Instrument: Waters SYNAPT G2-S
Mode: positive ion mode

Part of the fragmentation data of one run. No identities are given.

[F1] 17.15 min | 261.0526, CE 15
{"m_z": [53.0319, 83.0529, 92.9217, 104.9993, 121.0444, 122.9525, 136.9700, 140.9807, 143.0139, 147.8101, 147.9526, 154.9859, 160.0401, 168.0745, 178.8201, 185.8924, 192.1269, 195.8783, 198.1400, 199.1706, 201.1118, 202.0727, 208.8771, 212.0773, 216.2450, 230.7390, 231.9977, 254.0762],
 "int": [265, 541, 490, 479, 612, 305, 306, 663, 398, 347, 326, 306, 531, 286, 296, 306, 357, 286, 1000, 275, 418, 633, 398, 316, 490, 428, 510, 571]}

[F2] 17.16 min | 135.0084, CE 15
{"m_z": [51.3764, 51.9096, 60.8118, 82.2685, 89.3392, 91.6773],
 "int": [424, 879, 533, 576, 1000, 606]}

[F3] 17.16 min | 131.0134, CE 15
{"m_z": [50.3469, 51.1312, 77.1718, 87.8463, 88.1041, 98.1504, 113.0055],
 "int": [126, 87, 68, 123, 1000, 114, 155]}

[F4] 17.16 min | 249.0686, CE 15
{"m_z": [122.9541, 127.0840, 152.9631, 159.8625, 171.0062, 183.0184, 213.0663, 219.0838, 249.0707],
 "int": [217, 304, 232, 109, 109, 1000, 109, 101, 159]}

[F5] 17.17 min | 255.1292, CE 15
{"m_z": [56.0499, 78.9829, 91.0521, 100.0742, 116.0662, 116.9970, 123.9552, 135.0074, 138.9493, 140.9423, 140.9622, 156.0835, 156.9605, 158.0604, 158.9577, 168.0194, 176.0657, 194.0016, 202.0832, 214.8250, 220.0894, 238.1070, 241.1056, 253.1804, 255.1306],
 "int": [209, 300, 430, 1000, 279, 256, 395, 407, 721, 217, 174, 267, 500, 198, 186, 163, 326, 174, 942, 186, 174, 174, 698, 174, 558]}

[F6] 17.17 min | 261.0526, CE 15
{"m_z": [78.8955, 78.9834, 78.9863, 81.0690, 94.0649, 106.9580, 122.9552, 123.9574, 125.9464, 134.9514, 138.9464, 139.0805, 144.9742, 146.9521, 149.0218, 150.9520, 156.9621, 158.9586, 162.9831, 164.9640, 186.9810, 189.1501, 189.9941, 190.0332, 190.0495, 219.0046, 246.0672],
 "int": [309, 300, 89, 278, 340, 196, 536, 155, 266, 155, 443, 227, 217, 165, 144, 278, 380, 155, 1000, 268, 278, 165, 258, 186, 155, 144, 320]}

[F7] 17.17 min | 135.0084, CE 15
{"m_z": [56.2348, 78.9841, 82.8785, 91.8285],
 "int": [490, 1000, 326, 286]}

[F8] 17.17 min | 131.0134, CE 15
{"m_z": [113.0022, 116.9047, 131.0122],
 "int": [615, 844, 1000]}

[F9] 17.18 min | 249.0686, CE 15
{"m_z": [98.0819, 111.0925, 122.9525, 124.0844, 127.0399, 153.1176],
 "int": [655, 793, 580, 1000, 655, 793]}

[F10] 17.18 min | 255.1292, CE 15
{"m_z": [78.9836, 120.0111, 122.9549, 126.9910, 127.0235, 132.0073, 138.9485, 138.9538, 139.1449, 139.9453, 140.9469, 145.0796, 146.9854, 151.1088, 154.1246, 156.1418, 156.9611, 174.9668, 184.0746, 188.9942, 197.1229, 201.1012, 202.0810, 219.1146, 241.1054, 241.1169, 255.1324],
 "int": [412, 226, 123, 240, 130, 135, 1000, 190, 199, 151, 213, 185, 261, 151, 232, 164, 412, 199, 110, 144, 103, 103, 712, 129, 144, 103, 439]}

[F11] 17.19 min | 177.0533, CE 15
{"m_z": [54.9869, 58.0127, 59.0777, 59.9068, 62.9907, 66.8900, 69.0605, 76.9988, 78.9855, 80.8778, 87.0246, 87.0804, 113.0033, 115.0189, 116.9979, 117.9968, 127.9673, 130.0343, 131.0138, 131.9461, 136.0072, 150.0227, 159.0424, 159.0469, 160.0439, 164.8096, 170.8247, 171.8564],
 "int": [168, 234, 212, 252, 388, 190, 128, 168, 199, 185, 137, 225, 132, 353, 163, 132, 300, 203, 260, 141, 172, 194, 1000, 248, 211, 150, 155, 163]}

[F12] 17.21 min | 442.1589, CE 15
{"m_z": [113.0045, 114.0912, 128.1686, 136.0107, 149.0252, 154.1323, 159.0434, 187.0525, 187.1565, 205.0312, 230.9724, 256.9027, 277.2086, 306.2012, 316.3639, 320.9336, 349.9109, 362.0051, 362.2242, 373.0313, 373.1748, 374.9950, 387.8017, 394.1359, 398.9235, 399.1025, 400.3462, 403.1381],
 "int": [93, 93, 106, 77, 81, 130, 1000, 77, 227, 130, 73, 126, 138, 211, 146, 150, 171, 195, 118, 106, 97, 154, 77, 85, 85, 85, 142, 114]}

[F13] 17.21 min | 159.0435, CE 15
{"m_z": [50.9572, 51.0019, 53.9832, 57.9923, 62.9342, 63.8869, 71.9096, 73.0783, 74.0349, 76.9052, 77.0065, 78.0546, 80.9325, 86.9901, 89.9669, 94.9458, 104.9808, 108.0264, 111.0897, 113.0035, 117.0017, 128.0609, 129.0360, 130.0398, 135.9492, 147.9632, 152.0747, 152.8268],
 "int": [400, 303, 292, 539, 554, 369, 492, 815, 569, 431, 569, 323, 323, 347, 369, 308, 446, 492, 308, 323, 292, 400, 615, 338, 523, 1000, 923, 584]}

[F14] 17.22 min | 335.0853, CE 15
{"m_z": [79.0534, 81.0705, 122.9545, 131.0136, 138.9485, 139.9475, 140.9449, 140.9631, 146.9532, 148.9674, 156.9588, 159.0447, 162.9823, 164.9632, 174.9828, 179.9775, 182.9894, 190.9769, 191.9802, 200.9977, 202.9768, 202.9975, 219.0052, 219.0103, 220.0062, 220.9852, 261.0526, 262.0539],
 "int": [147, 123, 298, 73, 1000, 166, 88, 161, 102, 70, 184, 285, 140, 360, 105, 66, 82, 197, 82, 290, 74, 66, 236, 154, 127, 72, 456, 184]}

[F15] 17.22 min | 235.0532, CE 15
{"m_z": [104.9831, 115.0204, 120.9404, 122.9533, 130.9559, 138.9494, 139.0839, 139.1130, 139.9477, 140.9635, 140.9678, 150.1093, 156.9590, 157.0853, 159.0431, 162.9863, 164.9659, 166.9409, 176.9614, 178.9644, 190.9764, 194.9731, 211.0188, 235.0546],
 "int": [98, 56, 252, 56, 68, 1000, 101, 79, 78, 73, 68, 169, 274, 120, 60, 56, 161, 128, 105, 68, 56, 210, 75, 90]}

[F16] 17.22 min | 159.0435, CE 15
{"m_z": [78.9826, 83.0327, 86.9908, 87.0258, 89.0240, 91.0188, 99.0275, 101.0016, 104.9980, 111.0229, 115.0171, 116.9983, 131.0400, 133.0441, 135.8197],
 "int": [278, 451, 226, 504, 226, 226, 154, 235, 146, 296, 339, 1000, 365, 278, 435]}

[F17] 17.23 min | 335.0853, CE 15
{"m_z": [78.9842, 104.9457, 116.9998, 122.9539, 136.9705, 138.9488, 139.9495, 140.9455, 140.9632, 146.9531, 156.9587, 159.0442, 162.9833, 164.9630, 172.9681, 178.9801, 180.9951, 185.0076, 190.9779, 194.9706, 200.9988, 202.9789, 219.0075, 220.0086, 220.9863, 261.0532, 262.0531, 321.1317],
 "int": [76, 64, 73, 244, 90, 1000, 112, 93, 66, 104, 227, 202, 157, 196, 89, 63, 74, 64, 172, 151, 97, 116, 225, 95, 86, 330, 62, 62]}

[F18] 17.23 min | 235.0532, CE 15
{"m_z": [120.9409, 138.0779, 138.9496, 139.9606, 147.0654, 149.9669, 156.9582, 159.0593, 164.9464, 178.9780, 179.9727, 180.1015, 190.9752, 194.9758],
 "int": [135, 144, 1000, 153, 414, 144, 471, 144, 183, 202, 144, 442, 336, 231]}

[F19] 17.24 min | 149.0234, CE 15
{"m_z": [57.0112, 57.9124, 62.9263, 64.0249, 66.0072, 67.0591, 71.9297, 73.8999, 77.0031, 77.9091, 80.9741, 84.8750, 87.0260, 90.0695, 90.9854, 95.9307, 105.0808, 116.0222, 116.1564, 122.0502, 131.0121, 132.8978, 133.1744, 137.8264, 139.0806, 140.1365, 140.1548, 141.9825],
 "int": [347, 160, 153, 298, 194, 297, 153, 452, 161, 379, 161, 159, 323, 669, 159, 266, 452, 274, 202, 240, 194, 210, 250, 290, 355, 298, 1000, 153]}

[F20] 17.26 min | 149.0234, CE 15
{"m_z": [107.0597],
 "int": [1000]}

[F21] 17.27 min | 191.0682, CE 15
{"m_z": [61.0113, 62.9904, 71.0514, 78.9865, 89.0074, 97.0096, 101.0038, 105.0002, 116.9964, 117.0156, 119.0172, 129.0330, 133.0264, 133.0768, 135.0078, 146.0314, 161.0407, 175.8932],
 "int": [253, 242, 357, 1000, 332, 242, 421, 484, 332, 293, 650, 255, 484, 510, 637, 344, 357, 268]}

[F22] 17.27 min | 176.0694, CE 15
{"m_z": [62.9903, 78.9850, 79.0535, 89.0034, 101.0046, 104.9997, 110.8631, 113.0035, 115.0205, 116.9990, 128.0214, 129.0337, 131.0132, 133.0098, 133.0312, 134.0279, 141.0338, 159.0439],
 "int": [161, 668, 296, 262, 245, 389, 127, 626, 288, 871, 338, 304, 752, 118, 152, 127, 135, 1000]}

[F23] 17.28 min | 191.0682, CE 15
{"m_z": [77.0045, 78.9864, 87.0229, 103.0188, 103.0229, 120.0161, 121.0287, 125.1286, 129.0365, 131.0122, 132.9935, 138.1024, 141.0357, 160.0479, 161.0398, 163.0983, 180.8914],
 "int": [227, 227, 288, 933, 555, 1000, 333, 364, 318, 273, 408, 636, 318, 273, 318, 303, 424]}

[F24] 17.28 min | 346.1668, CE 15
{"m_z": [91.0133, 122.9542, 123.0902, 135.0092, 135.0890, 138.9468, 138.9525, 146.9528, 151.1065, 151.1112, 152.1139, 156.9567, 162.9831, 164.1135, 164.9639, 165.1225, 174.9829, 190.9770, 227.7891, 247.2871, 261.0549, 293.2409, 317.7787, 326.1290, 328.1589, 329.1551, 342.9469, 346.1666],
 "int": [37, 66, 38, 42, 60, 53, 89, 43, 82, 48, 88, 37, 119, 50, 38, 54, 34, 102, 35, 35, 67, 38, 35, 45, 106, 64, 35, 1000]}

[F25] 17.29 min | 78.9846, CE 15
{"m_z": [51.4875, 64.4663, 66.3383, 76.7976],
 "int": [56, 163, 1000, 61]}

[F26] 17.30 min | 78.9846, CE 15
{"m_z": [52.7174, 68.4333],
 "int": [429, 1000]}

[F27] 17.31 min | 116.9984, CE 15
{"m_z": [71.0246, 75.1232, 91.1397, 111.0913],
 "int": [968, 1000, 559, 596]}

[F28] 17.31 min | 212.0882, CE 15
{"m_z": [78.9851, 90.9832, 103.0212, 103.1365, 116.9975, 122.9538, 131.0157, 138.9509, 139.9456, 142.0941, 156.9575, 158.0620, 177.0718, 194.1100],
 "int": [881, 270, 322, 407, 339, 1000, 322, 322, 322, 644, 712, 848, 271, 729]}

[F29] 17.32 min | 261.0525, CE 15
{"m_z": [52.0833, 68.9115, 78.9842, 92.0528, 108.1234, 110.0811, 122.9533, 138.9468, 140.9631, 148.9705, 156.9606, 162.9798, 166.2108, 166.9065, 168.8405, 174.9177, 174.9784, 191.1488, 198.9714, 201.9978, 212.2179, 214.0369, 220.0084, 222.8763, 234.9377, 243.0335, 247.8097, 252.8522],
 "int": [374, 346, 374, 355, 383, 374, 421, 331, 1000, 336, 346, 364, 318, 355, 346, 448, 374, 636, 402, 785, 757, 505, 654, 365, 374, 383, 383, 318]}

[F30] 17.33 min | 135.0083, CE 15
{"m_z": [109.3361, 132.9929, 135.0099],
 "int": [840, 800, 1000]}

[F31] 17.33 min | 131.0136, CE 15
{"m_z": [56.1847, 81.7632, 82.7244, 113.8681],
 "int": [428, 881, 1000, 381]}

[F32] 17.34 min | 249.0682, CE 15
{"m_z": [74.0963, 104.9465, 108.0796, 118.0755, 122.9549, 126.9919, 138.9467, 139.9490, 148.9685, 162.9825, 164.9626, 182.9716, 186.1190, 194.9682, 249.0665],
 "int": [518, 375, 411, 268, 714, 268, 786, 250, 250, 351, 1000, 319, 839, 411, 638]}

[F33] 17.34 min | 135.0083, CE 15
{"m_z": [63.9881, 107.0130, 112.7711],
 "int": [539, 615, 1000]}

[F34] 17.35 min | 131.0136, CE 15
{"m_z": [78.9829],
 "int": [1000]}

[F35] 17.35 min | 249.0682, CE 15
{"m_z": [111.0535, 138.9499, 140.9605, 141.9665, 176.1389, 235.0531, 249.0663],
 "int": [613, 484, 452, 641, 516, 1000, 747]}

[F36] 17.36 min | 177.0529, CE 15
{"m_z": [56.0012, 61.0072, 62.9915, 63.9915, 76.0411, 77.9240, 78.9842, 96.9097, 96.9786, 103.0193, 103.9881, 104.9997, 113.0037, 129.0339, 131.0141, 132.0578, 134.0654, 143.1302, 144.0863, 153.0710, 158.9921, 159.0443, 159.1731, 160.0499, 160.1157, 170.2222, 171.9860, 174.2191],
 "int": [139, 450, 171, 133, 150, 137, 1000, 617, 634, 405, 146, 253, 347, 150, 197, 201, 176, 338, 133, 398, 150, 565, 360, 214, 154, 176, 141, 240]}

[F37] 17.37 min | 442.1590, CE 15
{"m_z": [55.9280, 61.9848, 78.9819, 116.9993, 132.0112, 147.9340, 159.0433, 160.0458, 165.0894, 171.9559, 209.9383, 225.9962, 269.9644, 286.0936, 301.2012, 317.0474, 319.0741, 332.8110, 338.7500, 354.2162, 358.1537, 386.3821, 388.8058, 391.4604, 401.8081, 403.7460, 410.6900, 417.8728],
 "int": [137, 170, 134, 188, 154, 148, 1000, 157, 168, 227, 193, 185, 182, 171, 179, 165, 328, 241, 213, 179, 151, 140, 157, 143, 160, 219, 319, 202]}

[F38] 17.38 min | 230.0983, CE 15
{"m_z": [78.9828, 78.9865, 86.9896, 90.9660, 113.0034, 113.1060, 116.9993, 125.0217, 126.9931, 129.0350, 130.1307, 132.9943, 145.0265, 148.0831, 159.0468, 172.0778, 174.1265, 197.0793],
 "int": [568, 779, 775, 575, 825, 700, 573, 550, 475, 725, 548, 923, 475, 575, 375, 400, 1000, 475]}

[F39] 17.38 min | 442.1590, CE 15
{"m_z": [78.9835, 78.9864, 105.0003, 107.0120, 117.0013, 131.8967, 135.0079, 141.0341, 159.0426, 160.0417, 161.0406, 172.9518, 177.0545, 195.9598, 235.2368, 239.0753, 245.2156, 248.7292, 277.8410, 300.1406, 317.0077, 320.2176, 356.9402, 361.7727, 368.9018, 373.1672, 408.1314, 410.0490],
 "int": [109, 47, 51, 56, 86, 51, 274, 72, 1000, 62, 49, 44, 42, 46, 39, 86, 49, 97, 37, 137, 49, 67, 37, 39, 65, 35, 39, 86]}

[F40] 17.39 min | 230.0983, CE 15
{"m_z": [78.9834, 81.0716, 89.0203, 90.9646, 93.9871, 97.0722, 115.0180, 118.0013, 135.0092, 143.9628, 145.0189, 146.0679, 155.0363, 159.0389, 159.0445, 159.0605, 160.0919, 161.0230, 183.0220, 215.9780],
 "int": [490, 822, 585, 458, 474, 221, 332, 427, 775, 332, 237, 538, 221, 1000, 575, 395, 727, 269, 648, 364]}

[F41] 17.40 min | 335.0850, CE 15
{"m_z": [79.0535, 81.0698, 122.9540, 125.0923, 138.9485, 139.9489, 140.9458, 140.9635, 156.9583, 157.9578, 159.0393, 159.0447, 162.9843, 164.9632, 166.9575, 176.9637, 188.9982, 190.9777, 194.9726, 200.9978, 202.9760, 219.0082, 220.0102, 220.9880, 261.0524, 262.0521, 262.0593, 263.0461],
 "int": [168, 89, 249, 85, 1000, 106, 74, 135, 463, 89, 59, 223, 303, 284, 70, 132, 94, 177, 133, 332, 94, 457, 68, 58, 609, 226, 89, 70]}

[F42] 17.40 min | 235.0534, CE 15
{"m_z": [72.0822, 97.0746, 104.9445, 112.9132, 118.0836, 120.9384, 122.9552, 136.9713, 138.9485, 138.9901, 139.9449, 139.9503, 148.9685, 149.0793, 152.1157, 156.9594, 161.1261, 164.9613, 167.1409, 168.0198, 177.0025, 190.9748, 190.9800, 191.9757, 194.9709, 199.9787, 200.9973, 222.9552],
 "int": [96, 53, 96, 68, 68, 93, 107, 60, 1000, 81, 58, 62, 57, 121, 149, 323, 146, 164, 117, 100, 53, 129, 94, 82, 60, 53, 68, 75]}

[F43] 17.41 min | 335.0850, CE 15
{"m_z": [78.9844, 81.0692, 122.9541, 131.0147, 136.9679, 138.9481, 140.9459, 140.9650, 146.9525, 156.9585, 159.0436, 162.9842, 163.9818, 164.9637, 165.9644, 166.9432, 172.9659, 176.9626, 180.9945, 190.9792, 194.9720, 200.9985, 202.9764, 219.0082, 220.0065, 261.0520, 262.0530, 321.1352],
 "int": [146, 123, 409, 59, 127, 1000, 81, 97, 65, 366, 246, 332, 77, 311, 52, 57, 124, 145, 76, 213, 164, 192, 88, 275, 53, 340, 200, 121]}

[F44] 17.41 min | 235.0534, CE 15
{"m_z": [97.0775, 122.9568, 124.1112, 138.9484, 139.9479, 140.9474, 160.9717, 162.1233, 164.9587, 166.9431, 174.8964, 177.1363, 179.9816, 182.9765, 193.0234, 194.9691, 202.0847, 219.0030, 235.0567],
 "int": [110, 69, 96, 1000, 65, 55, 79, 72, 131, 107, 93, 65, 227, 59, 93, 361, 100, 48, 306]}

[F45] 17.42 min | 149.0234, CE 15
{"m_z": [67.0277, 93.0009, 96.9944, 108.0657, 113.0022, 121.0298, 126.1697, 135.0018, 149.0232],
 "int": [383, 766, 745, 766, 340, 787, 532, 1000, 787]}

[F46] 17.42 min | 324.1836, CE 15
{"m_z": [81.9311, 98.0814, 113.1040, 126.9943, 130.1219, 131.1239, 143.1120, 156.9649, 156.9731, 206.1240, 208.1132, 208.9803, 212.7668, 234.0137, 249.2967, 249.7436, 278.1207, 287.1314, 289.1143, 289.1552, 290.8122, 306.2171, 307.1545, 308.1563, 309.1588, 324.1831],
 "int": [94, 137, 218, 64, 68, 64, 94, 81, 154, 150, 73, 73, 77, 98, 85, 77, 167, 60, 103, 145, 68, 145, 350, 269, 68, 1000]}

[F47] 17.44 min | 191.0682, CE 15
{"m_z": [58.9135, 59.9281, 60.8954, 61.0165, 72.9121, 77.8796, 82.0895, 95.9846, 95.9996, 96.9525, 101.0053, 113.9157, 115.9928, 117.0017, 122.0116, 124.0698, 128.8995, 131.1699, 135.0099, 138.9521, 140.8485, 152.9229, 163.7934, 164.0556, 170.0703, 171.1334, 179.9924, 180.2047],
 "int": [403, 567, 475, 657, 418, 428, 478, 537, 415, 478, 417, 492, 1000, 627, 429, 537, 478, 804, 463, 433, 582, 448, 507, 761, 761, 478, 687, 672]}

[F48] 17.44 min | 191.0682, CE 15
{"m_z": [54.0273, 62.9903, 75.0255, 77.0017, 78.9847, 79.0009, 81.0706, 85.0090, 87.0232, 101.0044, 103.0194, 113.0053, 115.9620, 116.9994, 120.0149, 129.0335, 131.0135, 133.0308, 133.0721, 138.1010, 141.0348, 151.1105, 159.0445],
 "int": [146, 136, 194, 121, 96, 133, 164, 85, 121, 545, 552, 1000, 224, 230, 85, 115, 85, 255, 127, 370, 91, 151, 109]}

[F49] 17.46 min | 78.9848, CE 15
{"m_z": [67.0483],
 "int": [1000]}

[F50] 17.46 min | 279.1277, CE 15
{"m_z": [69.0042, 97.0749, 99.0925, 118.0798, 122.9544, 123.0887, 125.1048, 126.1069, 135.0088, 138.9438, 138.9489, 139.0854, 142.1019, 143.1158, 156.9571, 156.9617, 180.9581, 184.9573, 194.9685, 202.0863, 219.0110, 222.1794, 238.0988, 244.9182, 261.1113, 262.1165, 265.1122, 279.1276],
 "int": [79, 173, 89, 81, 236, 62, 89, 89, 170, 90, 381, 64, 104, 54, 48, 48, 61, 67, 99, 163, 86, 59, 57, 104, 57, 64, 49, 1000]}

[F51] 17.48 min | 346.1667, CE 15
{"m_z": [94.0655, 104.9444, 122.9545, 123.0888, 125.0992, 127.9657, 135.0890, 137.1039, 138.9480, 147.0890, 151.1077, 152.1155, 156.9597, 162.9798, 162.9866, 164.9617, 165.1229, 174.9832, 190.9784, 192.9919, 200.9965, 208.9853, 219.0073, 261.0510, 314.8052, 328.1592, 329.1573, 346.1668],
 "int": [55, 22, 93, 25, 23, 23, 53, 97, 90, 21, 134, 27, 36, 30, 64, 42, 46, 25, 61, 27, 69, 26, 148, 86, 24, 96, 32, 1000]}
